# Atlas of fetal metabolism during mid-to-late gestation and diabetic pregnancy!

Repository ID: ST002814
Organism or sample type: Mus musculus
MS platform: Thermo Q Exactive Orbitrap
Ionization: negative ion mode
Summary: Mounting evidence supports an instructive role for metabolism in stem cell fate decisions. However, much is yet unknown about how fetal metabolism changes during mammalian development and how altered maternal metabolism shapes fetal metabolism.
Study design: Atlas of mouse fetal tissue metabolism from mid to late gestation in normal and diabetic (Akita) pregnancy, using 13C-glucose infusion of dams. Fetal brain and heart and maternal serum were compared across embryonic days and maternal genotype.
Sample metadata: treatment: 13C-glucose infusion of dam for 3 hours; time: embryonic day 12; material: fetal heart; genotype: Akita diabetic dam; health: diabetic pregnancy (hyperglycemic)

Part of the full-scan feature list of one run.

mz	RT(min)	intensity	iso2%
196.9303	10.48	6.6e4	-
247.0559	10.48	5.0e4	-
336.8570	10.48	4.2e4	-
246.0608	10.48	4.2e4	-
97.9578	10.48	4.0e4	-
136.9509	10.48	3.7e4	-
218.9035	10.48	3.7e4	-
180.9797	10.48	3.1e4	-
180.9412	10.48	3.0e4	-
320.0073	10.48	2.9e4	-
406.0124	10.48	2.6e4	-
254.9026	10.48	2.3e4	-
222.0402	10.48	1.7e4	-
120.9362	10.48	1.7e4	-
231.0048	10.48	1.6e4	-
186.9544	10.48	1.4e4	-
114.0181	10.48	1.4e4	-
310.0422	10.48	1.3e4	-
395.0856	10.48	1.2e4	-
194.9352	10.54	2.4e5	-
308.0466	10.54	1.3e5	-
174.9358	10.54	1.1e5	-
298.0352	10.54	5.2e4	-
152.9159	10.54	4.7e4	-
96.9477	10.54	4.4e4	-
238.8903	10.54	4.1e4	-
232.8822	10.54	3.9e4	-
288.9860	10.54	3.5e4	-
136.9384	10.54	3.2e4	-
306.9964	10.54	3.1e4	-
336.8667	10.54	2.7e4	-
96.9614	10.54	2.5e4	-
134.9143	10.54	2.3e4	-
260.8721	10.54	2.1e4	-
341.9891	10.54	2.0e4	-
182.9760	10.54	1.9e4	-
174.9070	10.54	1.8e4	-
314.8848	10.54	1.7e4	-
427.9934	10.54	1.7e4	-
272.9132	10.54	1.6e4	-
222.0142	10.54	1.5e4	-
273.0007	10.54	1.5e4	-
411.1453	10.54	1.5e4	-
252.9137	10.54	1.4e4	-
96.9644	10.54	1.3e4	-
135.0646	10.54	1.1e4	-
229.0453	10.54	9.4e3	-
216.9172	10.59	1.2e5	-
155.0081	10.59	1.1e5	-
158.9329	10.59	9.6e4	-
224.0187	10.59	7.0e4	-
203.0546	10.59	6.1e4	-
254.9899	10.59	4.9e4	-
270.9242	10.59	3.3e4	-
224.9051	10.59	3.2e4	-
86.0231	10.59	3.2e4	-
192.9084	10.59	2.5e4	-
314.8944	10.59	2.3e4	-
330.0284	10.59	2.3e4	-
320.0171	10.59	2.2e4	-
254.8647	10.59	1.8e4	-
176.9310	10.59	1.3e4	-
232.8919	10.59	1.2e4	-
231.0497	10.59	1.2e4	-
238.8997	10.65	5.0e4	-
94.9914	10.65	4.7e4	-
158.0078	10.65	3.6e4	-
260.8818	10.65	2.6e4	-
298.0447	10.65	1.9e4	-
306.0454	10.65	1.2e4	-
286.0024	10.65	1.1e4	-
482.9590	10.71	2.3e5	11
111.0071	10.71	1.5e5	-
176.0178	10.71	1.3e5	-
85.0279	10.71	1.2e5	-
131.0243	10.71	1.0e5	-
182.9558	10.71	7.7e4	-
442.0151	10.71	7.4e4	-
112.0105	10.71	5.4e4	-
504.9264	10.71	4.9e4	-
251.9605	10.71	3.8e4	-
86.0312	10.71	2.8e4	-
354.0596	10.71	2.4e4	-
113.0138	10.71	2.0e4	-
336.8764	10.71	1.3e4	-
307.9844	10.71	1.3e4	-
240.1422	10.71	1.1e4	-
230.9624	10.71	1.0e4	-
217.0343	10.71	9.4e3	-
136.0136	10.77	9.6e4	-
604.0672	10.77	7.7e4	-
237.0392	10.77	4.9e4	-
306.0752	10.77	3.9e4	-
177.0213	10.77	3.3e4	-
132.0283	10.77	3.3e4	-
606.0736	10.77	2.6e4	-
610.0872	10.77	2.5e4	-
219.0498	10.77	2.3e4	-
607.0770	10.77	2.0e4	-
181.0130	10.77	1.9e4	-
194.0284	10.77	1.9e4	-
173.0324	10.77	1.9e4	-
504.9427	10.77	1.6e4	-
125.0228	10.77	1.5e4	-
154.0129	10.77	1.2e4	-
609.0836	10.77	1.1e4	-
187.0232	10.83	8.5e4	-
136.9605	10.83	6.7e4	-
366.0247	10.83	5.0e4	-
262.0558	10.83	4.4e4	-
223.0232	10.83	4.1e4	-
180.9507	10.83	3.5e4	-
254.9120	10.83	1.7e4	-
202.9326	10.83	1.6e4	-
238.0346	10.83	1.5e4	-
254.8743	10.83	1.4e4	-
134.9239	10.83	1.2e4	-
190.9973	10.88	7.0e4	-
174.9454	10.88	5.5e4	-
154.9639	10.88	4.7e4	-
238.9091	10.88	3.5e4	-
183.0301	10.88	3.0e4	-
163.0135	10.88	2.8e4	-
207.0032	10.88	2.5e4	-
184.9882	10.88	2.3e4	-
147.0071	10.88	1.8e4	-
252.9231	10.88	1.1e4	-
179.0084	10.88	1.1e4	-
118.9499	10.94	1.3e5	-
224.9145	10.94	8.5e4	-
157.0126	10.94	7.9e4	-
192.9181	10.94	4.5e4	-
139.9973	10.94	3.6e4	-
196.9274	10.94	2.3e4	-
220.8983	10.94	2.3e4	-
198.9163	10.94	2.1e4	-
230.9899	10.94	1.5e4	-
249.0030	10.94	1.2e4	-
201.0753	10.94	1.1e4	-
294.8666	10.94	1.0e4	-
308.0562	11.00	1.0e5	-
286.0120	11.00	5.6e4	-
152.9254	11.00	4.1e4	-
260.8912	11.00	3.4e4	-
307.9939	11.00	2.9e4	-
205.0338	11.00	2.3e4	-
249.1439	11.00	2.1e4	-
95.0235	11.00	1.6e4	-
128.0701	11.00	1.6e4	-
104.0337	11.00	8.9e3	-
158.9424	11.06	1.3e5	-
216.9270	11.06	8.0e4	-
481.9751	11.06	3.3e4	-
189.1231	11.06	3.1e4	-
136.9480	11.06	3.0e4	-
264.9073	11.06	2.8e4	-
237.0903	11.06	2.0e4	-
174.9164	11.06	1.7e4	-
300.8835	11.06	1.3e4	-
231.9987	11.06	1.1e4	-
211.1048	11.06	9.1e3	-
304.0774	11.12	7.3e4	-
182.9302	11.12	3.1e4	-
304.0597	11.12	2.9e4	-
167.9427	11.12	1.9e4	-
428.0149	11.12	1.8e4	-
314.9043	11.12	1.6e4	-
336.8862	11.12	1.4e4	-
326.0591	11.12	1.4e4	-
235.9523	11.12	1.2e4	-
285.0394	11.12	1.1e4	-
289.0559	11.12	1.1e4	-
251.4685	11.12	1.0e4	-
259.9696	11.12	8.8e3	-
170.9954	11.17	1.2e5	-
251.0402	11.17	4.6e4	-
462.0649	11.17	2.1e4	-
305.0467	11.17	2.1e4	-
273.0222	11.17	1.6e4	-
330.0380	11.17	1.6e4	-
178.0244	11.17	1.5e4	-
285.1532	11.17	1.5e4	-
189.0716	11.17	1.3e4	-
370.9986	11.17	1.2e4	-
406.0329	11.17	9.6e3	-
449.9967	11.17	9.6e3	-
342.1689	11.17	9.2e3	-
215.0912	11.17	8.9e3	-
232.9234	11.17	8.9e3	-
422.0858	11.23	9.3e4	-
198.0141	11.23	3.5e4	-
171.0732	11.23	2.6e4	-
116.9814	11.23	2.0e4	-
126.0292	11.23	1.9e4	-
240.8887	11.23	1.7e4	-
154.9456	11.23	1.6e4	-
205.0494	11.23	1.5e4	-
444.0678	11.23	1.5e4	-
161.0918	11.23	1.5e4	-
271.0214	11.23	1.4e4	-
313.0146	11.23	1.3e4	-
215.0635	11.23	1.2e4	-
182.9268	11.23	1.2e4	-
182.9412	11.23	1.2e4	-
236.9202	11.23	1.1e4	-
204.0037	11.23	1.1e4	-
145.0126	11.23	8.9e3	-
161.0075	11.29	2.1e5	-
172.9564	11.29	1.1e5	-
176.9406	11.29	3.3e4	-
386.0321	11.29	1.3e4	-
173.9561	11.29	1.2e4	-
77.0129	11.29	8.7e3	-
223.0233	11.35	5.7e4	-
182.9456	11.35	2.5e4	-
234.0032	11.35	1.2e4	-
162.8918	11.40	1.1e5	-
160.8910	11.40	7.3e4	-
156.8932	11.40	6.6e4	-
183.0279	11.40	4.0e4	-
197.0078	11.40	2.3e4	-
241.8690	11.40	1.8e4	-
262.8517	11.40	1.7e4	-
317.8468	11.40	1.3e4	-
142.9945	11.40	9.1e3	-
259.8520	11.40	9.0e3	-
237.8700	11.46	2.4e5	-
234.8709	11.46	2.3e5	-
239.8702	11.46	1.5e5	-
242.8716	11.46	1.4e5	-
236.8691	11.46	1.4e5	-
163.9974	11.46	7.1e4	-
159.8923	11.46	6.8e4	-
161.8924	11.46	4.0e4	-
164.8939	11.46	4.0e4	-
158.8915	11.46	3.6e4	-
318.8467	11.46	2.1e4	-
367.2336	11.46	1.6e4	-
316.8463	11.46	1.6e4	-
315.8470	11.46	1.4e4	-
260.8510	11.46	1.2e4	-
312.8478	11.46	1.2e4	-
235.8704	11.46	9.5e3	-
282.9050	11.46	9.4e3	-
314.8463	11.46	9.2e3	-
310.8763	11.46	8.7e3	-
127.0132	11.52	2.1e4	-
429.2335	11.52	1.9e4	-
156.0034	11.57	1.9e5	-
112.0136	11.57	3.5e4	-
607.0273	11.57	2.6e4	-
218.0293	11.57	1.4e4	-
355.2337	11.57	1.4e4	-
236.0188	11.57	1.2e4	-
129.0177	11.63	2.2e5	-
585.0444	11.63	1.6e5	9
173.0076	11.63	1.3e5	-
582.0344	11.63	1.2e5	-
601.0072	11.63	9.5e4	21
235.0236	11.63	5.5e4	-
417.2338	11.63	4.3e4	-
584.0409	11.63	4.3e4	-
622.9892	11.63	4.1e4	-
289.0088	11.63	3.8e4	-
225.0028	11.63	2.9e4	-
402.9931	11.63	2.5e4	-
698.9838	11.63	2.2e4	-
187.1188	11.63	2.0e4	-
604.0172	11.63	1.8e4	-
222.9984	11.63	1.6e4	-
720.9647	11.63	1.2e4	-
629.0083	11.63	1.1e4	-
252.0138	11.63	1.1e4	-
155.0698	11.63	9.8e3	-
124.0388	11.63	9.5e3	-
616.9735	11.63	9.4e3	-
166.0130	11.68	5.6e4	-
279.0717	11.68	1.3e4	-
125.0592	11.68	1.1e4	-
112.9976	11.68	9.2e3	-
159.1123	11.74	3.2e4	-
224.0188	11.74	1.1e4	-
521.9807	11.80	2.7e4	-
258.8905	11.80	2.4e4	-
88.0024	11.80	1.5e4	-
134.9715	11.80	9.7e3	-
330.8787	11.80	8.9e3	-
183.0276	11.86	3.7e4	-
280.8721	11.86	1.4e4	-
377.9812	11.86	1.2e4	-
543.9484	11.86	1.1e4	-
154.9582	11.86	9.3e3	-
180.9566	11.92	4.1e4	-
196.9020	11.92	3.7e4	-
140.9811	11.92	3.6e4	-
106.0394	11.92	1.6e4	-
262.9068	11.92	1.6e4	-
116.9223	11.92	1.5e4	-
290.8927	11.92	1.2e4	-
139.9737	11.92	1.0e4	-
116.9306	11.92	1.0e4	-
145.9820	11.92	9.8e3	-
195.9043	11.97	1.6e5	-
114.9325	11.97	1.0e5	-
94.9914	11.97	8.1e4	-
118.9252	11.97	6.2e4	-
222.9137	11.97	6.0e4	-
228.9306	11.97	5.8e4	-
182.9297	11.97	3.0e4	-
312.0099	11.97	3.0e4	-
246.9287	11.97	2.8e4	-
196.8934	11.97	2.6e4	-
134.8930	11.97	2.6e4	-
273.8822	11.97	2.3e4	-
294.9026	11.97	1.8e4	-
485.1962	11.97	1.7e4	-
162.9590	11.97	1.6e4	-
204.0036	11.97	1.6e4	-
244.9045	11.97	1.4e4	-
347.9862	11.97	1.4e4	-
134.9839	11.97	1.2e4	-
328.8777	11.97	1.2e4	-
200.9561	11.97	1.1e4	-
156.9473	11.97	1.1e4	-
179.0336	11.97	1.1e4	-
284.0474	11.97	9.7e3	-
312.9011	11.97	9.1e3	-
323.1445	12.03	1.5e5	-
272.8822	12.03	9.6e4	-
192.9100	12.03	5.2e4	-
178.9017	12.03	3.7e4	-
345.1263	12.03	3.2e4	-
241.0090	12.03	2.9e4	-
268.0701	12.03	1.9e4	-
254.9180	12.03	1.9e4	-
99.9241	12.03	1.9e4	-
236.8861	12.03	1.6e4	-
367.1083	12.03	1.2e4	-
148.9603	12.03	1.1e4	-
142.9615	12.03	9.9e3	-
306.8960	12.03	9.0e3	-
274.8794	12.03	9.0e3	-
143.9139	12.09	5.4e4	-
316.8886	12.09	3.0e4	-
156.9195	12.09	2.5e4	-
216.8524	12.09	2.4e4	-
194.9508	12.09	1.8e4	-
176.0088	12.09	1.6e4	-
116.9313	12.09	1.6e4	-
316.0434	12.09	1.3e4	-
300.9015	12.09	1.3e4	-
305.9931	12.09	1.3e4	-
116.8935	12.09	1.2e4	-
244.8736	12.09	1.2e4	-
421.1213	12.09	9.7e3	-
116.9325	12.09	9.3e3	-
176.8939	12.09	9.2e3	-
238.8876	12.09	8.9e3	-
258.8681	12.09	8.9e3	-
172.8843	12.09	8.7e3	-
138.9088	12.15	3.2e4	-
116.9131	12.15	2.3e4	-
131.9922	12.15	2.1e4	-
320.8940	12.15	1.2e4	-
158.9744	12.15	1.2e4	-
100.0209	12.15	1.1e4	-
194.8751	12.15	1.0e4	-
182.9356	12.20	7.4e4	-
184.9319	12.20	2.3e4	-
210.0031	12.26	1.5e5	-
112.0024	12.26	8.9e4	-
183.9873	12.26	6.3e4	-
249.0029	12.26	1.1e4	-
237.0029	12.26	1.1e4	-
182.8973	12.32	4.5e4	-
200.9414	12.32	2.1e4	-
327.0303	12.32	1.9e4	-
351.0082	12.32	1.8e4	-
184.8927	12.32	1.3e4	-
321.0131	12.32	1.2e4	-
393.0016	12.32	9.5e3	-
305.0358	12.32	9.3e3	-
260.1280	12.32	9.2e3	-
185.0076	12.37	3.5e4	-
166.0211	12.37	2.7e4	-
385.0143	12.37	2.6e4	-
357.0255	12.37	2.5e4	-
175.0232	12.37	1.8e4	-
212.0875	12.37	1.8e4	-
455.1250	12.37	1.7e4	-
269.0224	12.37	1.6e4	-
188.0915	12.37	1.4e4	-
263.0795	12.37	1.3e4	-
141.0177	12.37	1.2e4	-
361.1489	12.37	1.2e4	-
498.1252	12.37	1.1e4	-
440.1038	12.37	1.0e4	-
313.1844	12.43	2.3e5	-
265.0560	12.43	2.3e5	-
198.9870	12.43	1.5e5	-
